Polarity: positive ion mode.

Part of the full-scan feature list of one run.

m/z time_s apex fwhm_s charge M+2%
311.066 151 1.3e2 4 - -
313.043 151 7.4e1 4 - -
385.094 151 5.6e1 7 - -
341.995 151 8.0e1 2 - -
528.114 152 1.3e2 2 - -
178.049 153 5.1e1 3 - -
121.083 153 1.1e2 3 - -
149.057 153 4.7e1 3 - -
456.164 154 5.0e1 4 - -
103.051 154 4.2e1 4 - -
327.982 155 4.6e1 4 - -
342.104 155 6.6e1 2 - -
320.123 156 4.7e1 6 - -
365.181 157 5.5e1 7 - -
385.106 158 1.3e2 3 - -
186.955 158 5.5e1 50 - -
162.054 159 7.6e1 4 - -
195.120 159 5.1e1 4 - -
130.965 159 8.8e1 47 - -
429.115 159 5.9e1 3 - -
228.047 163 5.6e1 4 - -
182.044 163 4.6e1 4 - -
253.057 164 1.1e2 3 - -
415.104 164 1.3e2 3 - -
206.039 164 5.8e1 3 - -
102.013 165 4.5e1 15 - -
341.123 167 4.9e1 2 - -
342.159 167 4.2e1 4 - -
439.204 168 1.4e2 3 - -
283.072 168 1.4e2 3 - -
299.045 168 1.3e2 3 1 -
375.025 168 1.1e2 3 - -
575.077 168 1.1e2 3 - -
545.122 168 7.9e1 2 - -
454.039 168 7.4e1 2 - -
314.000 168 6.6e1 4 - -
278.119 168 6.5e1 3 - -
174.966 168 6.4e1 5 - -
161.058 168 5.4e1 3 - -
238.088 169 8.4e1 3 - -
374.020 169 8.3e1 3 - -
400.133 169 8.2e1 3 - -
188.108 169 7.5e1 4 - -
534.008 169 4.4e1 5 - -
199.057 170 4.3e1 3 - -
102.012 172 4.2e1 29 - -
319.122 172 7.3e1 4 - -
113.963 176 1.4e2 92 - -
437.142 176 7.0e1 2 - -
186.957 177 5.8e1 8 - -
284.987 178 6.9e1 4 - -
405.047 178 6.6e1 3 - -
244.970 178 4.8e1 3 - -
239.144 181 1.0e2 3 - -
130.064 181 4.4e1 4 - -
111.018 182 4.2e1 30 - -
298.091 183 1.4e2 3 - -
186.954 183 6.1e1 15 - -
158.001 184 1.0e2 65 - -
538.167 185 5.4e1 3 - -
130.966 186 7.9e1 33 - -
392.136 187 1.3e2 3 1 -
130.007 187 4.9e1 19 - -
250.141 189 1.3e2 3 - -
626.032 190 1.3e2 2 - -
155.032 190 1.2e2 3 - -
339.981 190 9.6e1 3 1 -
381.005 190 5.8e1 3 - -
413.131 192 1.2e2 4 - -
193.046 192 9.4e1 3 - -
173.023 192 4.2e1 3 - -
189.070 193 1.2e2 3 - -
131.048 195 1.1e2 2 - -
163.073 195 1.0e2 2 - -
128.951 196 5.8e1 12 - -
396.035 196 4.4e1 3 - -
307.159 196 9.1e1 4 1 -
186.955 197 5.7e1 8 - -
393.060 199 8.9e1 5 - -
871.058 199 9.3e1 3 1 -
283.169 199 8.6e1 3 - -
449.051 199 8.5e1 3 - -
504.973 199 8.2e1 5 - -
407.048 199 5.2e1 3 - -
259.117 199 4.9e1 4 - -
352.079 199 4.7e1 3 - -
968.037 199 4.3e1 3 - -
907.230 200 1.4e2 2 - -
737.181 200 1.1e2 3 - -
209.055 200 1.0e2 3 - -
239.047 200 7.9e1 3 - -
623.148 200 7.6e1 3 - -
185.118 200 6.3e1 3 - -
367.090 200 5.8e1 7 - -
739.089 200 5.5e1 3 - -
189.046 200 4.2e1 3 - -
548.014 200 1.4e2 4 - -
184.112 200 1.1e2 3 - -
401.091 200 7.3e1 3 - -
909.233 200 6.1e1 2 - -
367.083 200 4.4e1 5 - -
423.017 201 5.7e1 4 - -
550.021 201 4.4e1 4 - -
279.126 201 6.9e1 3 - -
353.995 204 8.4e1 3 - -
139.037 204 7.2e1 3 - -
411.076 205 1.3e2 3 - -
441.032 205 1.0e2 4 - -
208.065 205 9.8e1 4 - -
125.022 205 7.4e1 3 - -
161.059 205 4.3e1 2 - -
186.958 207 5.5e1 7 - -
141.956 208 7.0e1 4 - -
130.006 209 4.5e1 2 - -
310.137 209 4.7e1 4 - -
128.951 210 6.1e1 21 - -
102.012 210 4.7e1 17 - -
457.098 211 1.0e2 4 1 -
369.106 211 1.5e2 6 - -
130.008 211 4.8e1 4 - -
339.109 214 4.5e1 4 - -
353.124 215 1.1e2 3 - -
611.133 215 9.1e1 4 1 -
327.191 215 6.6e1 3 - -
366.170 215 6.1e1 3 - -
130.007 215 5.3e1 16 - -
158.001 218 1.1e2 27 - -
130.966 219 8.5e1 27 - -
546.115 219 4.8e1 4 - -
422.149 220 1.1e2 2 - -
458.037 220 1.0e2 4 - -
186.955 220 6.8e1 22 - -
427.111 220 5.6e1 3 - -
219.101 220 4.5e1 3 - -
125.023 220 8.9e1 3 - -
128.106 221 4.5e1 2 - -
765.147 223 4.3e1 3 - -
794.098 224 7.6e1 3 - -
128.951 226 6.3e1 8 - -
291.174 227 4.8e1 2 - -
487.038 228 1.3e2 4 1 -
236.130 228 9.5e1 2 - -
1059.197 229 1.6e2 2 1 -
797.184 229 1.3e2 3 - -
414.070 229 1.3e2 3 - -
531.151 229 1.2e2 3 - -
611.165 229 1.2e2 2 - -
378.013 229 1.0e2 4 - -
1186.274 229 9.9e1 2 2 -
550.166 229 9.4e1 3 - -
1379.319 229 8.5e1 2 1 -
1212.225 229 8.3e1 2 - -
602.067 229 7.9e1 3 - -
599.133 229 7.7e1 3 - -
432.179 229 7.6e1 3 - -
233.083 229 7.2e1 5 - -
145.048 229 6.2e1 3 - -
793.203 229 5.8e1 3 - -
1058.198 229 5.5e1 2 - -
811.180 229 1.4e2 4 - -
145.050 229 7.6e1 5 - -
174.969 229 6.2e1 5 - -
799.188 229 5.0e1 4 - -
561.148 230 1.1e2 3 - -
739.176 230 1.0e2 4 - -
889.118 230 8.6e1 3 - -
882.176 230 6.3e1 3 - -
447.113 230 4.9e1 6 - -
384.126 230 4.6e1 3 - -
785.205 230 4.2e1 3 - -
925.082 230 4.2e1 2 - -
479.063 231 1.4e2 3 - -
382.088 231 1.0e2 5 - -
331.108 231 8.0e1 5 - -
415.102 231 7.0e1 4 - -
1012.016 231 4.4e1 2 - -
161.078 231 1.5e2 3 - -
398.102 231 1.2e2 3 - -
783.192 231 1.2e2 4 - -
423.067 231 1.1e2 3 - -
269.054 231 7.2e1 3 - -
449.090 232 1.1e2 2 - -
431.101 232 8.5e1 5 - -
219.056 232 7.8e1 4 - -
308.105 232 6.9e1 3 - -
383.114 232 6.6e1 4 - -
177.077 232 4.2e1 4 - -
757.188 233 8.3e1 4 - -
355.170 234 1.1e2 2 - -
128.947 234 4.7e1 4 - -
773.176 235 5.0e1 3 - -
524.117 235 8.0e1 3 - -
373.118 236 1.5e2 3 - -
355.109 236 1.4e2 3 - -
343.108 236 7.7e1 3 - -
325.099 236 6.0e1 3 - -
174.968 237 4.2e1 3 - -
453.143 237 4.2e1 4 - -
432.174 237 1.3e2 4 - -
827.135 237 1.2e2 2 - -
175.037 237 9.6e1 4 - -
602.077 237 8.6e1 3 - -
826.124 237 8.3e1 3 - -
426.067 237 6.8e1 3 - -
414.067 237 6.1e1 3 - -
320.013 237 5.6e1 3 - -
1183.284 237 5.4e1 3 - -
378.010 237 5.0e1 3 - -
1213.233 237 4.6e1 2 - -
792.249 237 4.2e1 3 - -
449.096 238 1.3e2 3 - -
369.106 238 7.4e1 4 - -
811.171 238 7.0e1 4 - -
242.097 238 5.8e1 4 - -
798.199 238 5.3e1 6 - -
563.070 238 4.9e1 3 - -
503.042 238 4.8e1 3 - -
337.999 238 7.5e1 2 - -
626.186 238 5.2e1 5 - -
700.248 238 5.0e1 3 - -
663.209 238 4.7e1 5 - -
309.050 238 4.2e1 3 - -
843.284 239 8.5e1 4 1 -
225.146 239 8.1e1 3 - -
189.125 240 9.1e1 4 - -
409.168 240 7.1e1 4 - -
161.131 240 5.2e1 3 - -
423.998 240 4.3e1 4 - -
355.109 241 1.0e2 3 - -
209.151 241 8.6e1 3 - -
354.111 241 8.5e1 2 - -
149.095 241 7.6e1 3 - -
163.111 241 5.6e1 3 - -
373.119 241 1.0e2 3 - -
343.107 241 7.2e1 3 - -
291.167 243 4.7e1 5 - -
369.177 243 4.7e1 4 - -
191.140 244 5.2e1 6 - -
186.954 244 5.6e1 9 - -
141.958 245 8.2e1 24 - -
359.156 246 7.0e1 2 - -
307.119 246 5.0e1 3 - -
113.963 247 1.3e2 43 1 -
361.131 247 4.2e1 3 - -
423.994 248 4.5e1 3 - -
353.157 248 6.0e1 4 - -
207.062 249 1.3e2 4 1 -
354.110 249 1.5e2 2 - -
570.191 250 4.8e1 7 - -
355.107 250 4.8e1 8 - -
785.289 250 4.3e1 3 - -
373.119 250 4.3e1 5 - -
353.160 251 1.2e2 4 - -
326.053 251 8.7e1 4 - -
509.156 251 4.2e1 3 - -
303.134 252 5.3e1 5 - -
619.111 254 8.3e1 5 - -
487.022 254 7.8e1 4 1 -
622.097 254 7.3e1 2 2 -
520.164 254 7.2e1 2 1 -
918.092 254 5.3e1 3 1 -
810.100 255 4.6e1 3 - -
971.166 255 1.3e2 3 1 26
633.102 255 6.7e1 3 - -
1293.263 255 4.2e1 2 - -
127.037 256 1.4e2 4 1 -
698.145 256 1.3e2 3 - -
699.144 256 1.2e2 3 - -
361.080 256 1.0e2 3 - -
700.136 256 7.4e1 3 - -
305.116 256 5.4e1 4 - -
417.057 256 1.1e2 3 1 -
109.027 256 4.4e1 4 - -
450.094 257 7.2e1 3 - -
625.152 259 1.3e2 3 1 -
520.162 259 5.1e1 4 - -
237.192 259 1.3e2 2 - -
102.013 259 4.5e1 39 - -
741.194 261 1.5e2 4 1 -
575.156 261 1.2e2 5 - -
575.146 262 1.1e2 4 - -
477.165 262 7.7e1 4 - -
369.175 262 5.3e1 5 - -
315.127 262 8.7e1 5 1 -
207.135 262 8.5e1 4 - -
565.137 262 4.7e1 6 - -
512.184 265 1.4e2 3 - -
433.095 265 4.7e1 3 - -
219.097 265 5.7e1 2 - -
426.071 265 5.0e1 4 - -
558.173 266 1.3e2 3 - -
455.018 266 1.2e2 3 1 -
205.040 266 1.1e2 3 - -
880.159 266 9.2e1 3 1 -
453.020 266 4.7e1 4 - -
934.070 266 4.4e1 3 - -
535.976 266 1.3e2 4 1 51
421.001 266 1.1e2 4 - -
206.048 266 1.1e2 2 - -
877.157 266 9.8e1 3 1 -
452.018 266 8.9e1 4 - -
177.047 266 7.6e1 3 - -
534.976 266 7.3e1 4 - -
398.100 266 7.2e1 2 - -
456.018 266 4.2e1 4 - -
468.129 267 4.4e1 3 - -
514.203 267 5.9e1 3 1 -
815.296 268 7.3e1 4 - -
681.138 268 7.2e1 2 - -
412.203 268 9.8e1 3 - -
102.011 269 4.4e1 6 - -
186.953 270 6.6e1 23 - -
149.095 272 5.0e1 4 - -
441.106 272 1.4e2 3 - -
826.272 272 1.3e2 3 1 -
165.126 272 1.1e2 3 - -
189.124 272 7.9e1 4 - -
530.182 272 4.1e1 3 - -
107.086 273 4.4e1 3 - -
575.161 273 6.1e1 4 1 -
235.177 275 5.2e1 4 - -
287.048 275 9.8e1 4 - -
1788.331 275 4.5e1 3 - -
674.089 276 1.5e2 4 1 -
1157.280 276 1.4e2 3 - -
1210.192 276 1.3e2 4 - -
1064.137 276 9.7e1 3 1 -
1181.238 276 8.2e1 3 - -
569.060 276 7.0e1 4 - -
725.199 276 6.9e1 3 - -
1213.196 276 5.9e1 3 - -
1035.193 276 5.7e1 3 - -
128.951 278 6.8e1 25 - -
341.130 279 6.3e1 3 1 -
311.121 279 5.4e1 3 - -
609.158 280 6.8e1 4 - -
540.219 281 1.0e2 3 - -
783.270 282 9.9e1 4 1 -
141.956 282 7.4e1 5 - -
369.111 282 6.3e1 4 - -
374.133 283 1.5e2 3 - -
512.185 283 9.1e1 4 - -
343.107 286 4.7e1 6 - -
454.042 287 1.6e2 2 - -
147.042 287 1.4e2 3 1 -
355.108 287 1.3e2 6 - -
979.174 287 9.6e1 3 1 -
289.045 287 9.2e1 4 - -
328.017 287 8.6e1 4 - -
581.183 287 7.4e1 3 - -
325.097 287 7.0e1 4 - -
891.183 287 7.0e1 3 1 -
444.108 287 6.0e1 4 - -
978.178 287 5.7e1 3 - -
156.074 287 5.4e1 4 - -
137.058 287 1.3e2 4 - -
179.066 287 1.0e2 4 - -
861.228 287 9.5e1 4 - -
237.034 287 8.4e1 4 - -
105.032 287 7.7e1 3 - -
325.102 287 7.7e1 4 - -
859.253 287 7.5e1 4 1 -
451.181 287 7.0e1 4 - -
447.092 287 5.1e1 2 - -
238.035 287 4.9e1 4 - -
489.132 287 4.4e1 6 - -
229.051 288 4.4e1 3 - -
813.116 290 9.6e1 3 - -
353.160 290 4.4e1 5 - -
350.000 291 1.1e2 7 - -
392.033 291 1.5e2 6 - -
436.019 291 1.2e2 2 - -
619.052 291 9.2e1 5 1 -
967.308 291 4.7e1 4 - -
695.127 292 1.2e2 5 - -
1413.169 292 1.1e2 6 - -
355.056 292 7.2e1 6 - -
1048.653 292 7.0e1 3 2 -
1383.234 292 6.8e1 3 - -
413.004 292 6.6e1 7 - -
559.075 292 6.5e1 5 - -
351.007 292 5.7e1 5 - -
335.055 292 5.5e1 5 - -
732.092 292 4.6e1 2 - -
547.122 292 1.6e2 3 - -
531.091 292 1.5e2 3 - -
1361.263 292 1.4e2 3 - -
1059.108 292 1.4e2 4 1 46
1073.117 292 1.3e2 6 - -
663.097 292 1.2e2 4 1 -
391.054 292 1.2e2 4 - -
1048.150 292 1.2e2 3 1 -
885.167 292 9.7e1 3 1 -
373.064 292 9.6e1 3 - -
1399.172 292 9.5e1 4 1 47
426.144 292 8.9e1 3 - -
700.606 292 7.8e1 3 - -
1143.160 292 7.7e1 3 - -
871.145 292 7.2e1 3 1 -
357.070 292 7.0e1 3 - -
